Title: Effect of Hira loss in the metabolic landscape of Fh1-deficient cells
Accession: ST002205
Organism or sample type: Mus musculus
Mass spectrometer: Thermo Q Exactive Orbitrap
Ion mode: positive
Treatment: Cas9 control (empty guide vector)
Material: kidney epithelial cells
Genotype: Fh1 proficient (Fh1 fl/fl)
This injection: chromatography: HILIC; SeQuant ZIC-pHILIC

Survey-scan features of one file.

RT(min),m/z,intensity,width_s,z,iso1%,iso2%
17.69,180.086,2.4e5,32,-,-,-
17.73,83.060,2.4e6,7,-,-,-
17.73,164.930,3.7e5,69,-,-,-
17.75,88.076,2.1e6,25,1,5,-
17.75,102.128,1.2e6,71,-,-,-
17.75,709.932,2.4e5,12,-,-,-
17.81,212.076,3.0e5,56,-,-,-
17.87,235.080,2.1e6,160,1,12,-
17.87,213.123,3.5e5,134,-,-,-
17.87,340.122,2.5e5,50,-,-,-
17.87,672.225,2.4e5,43,-,-,-
17.89,257.149,9.2e5,132,-,-,-
17.89,231.133,3.9e5,165,-,-,-
17.89,397.183,2.8e5,35,-,-,-
17.89,332.185,2.7e5,50,-,-,-
17.90,445.666,4.5e5,93,-,-,-
17.90,183.078,2.5e5,172,-,-,-
17.90,117.066,2.3e5,50,-,-,-
17.92,88.076,1.7e6,6,-,-,-
17.92,189.113,8.5e5,168,-,-,-
17.92,158.081,3.7e5,145,-,-,-
17.92,511.733,2.3e5,28,-,-,-
17.94,124.087,2.0e6,120,-,-,-
17.94,406.189,1.0e6,104,-,-,-
17.94,127.086,3.4e5,139,-,-,-
17.96,236.073,1.3e6,160,-,-,-
17.96,126.055,8.1e5,137,-,-,-
17.96,236.112,2.6e5,46,-,-,-
17.98,83.060,2.2e6,13,1,6,-
17.98,308.091,2.3e5,103,-,-,-
18.02,406.690,3.6e5,93,-,-,-
18.02,92.071,3.6e5,131,-,-,-
18.08,74.060,7.0e5,105,-,-,-
18.10,88.076,1.6e6,14,-,-,-
18.10,151.096,3.1e5,169,-,-,-
18.10,244.118,2.2e5,63,-,-,-
18.12,550.708,3.8e5,47,-,-,-
18.14,140.011,3.1e5,138,-,-,-
18.14,130.050,2.6e5,70,-,-,-
18.14,212.118,2.2e5,27,-,-,-
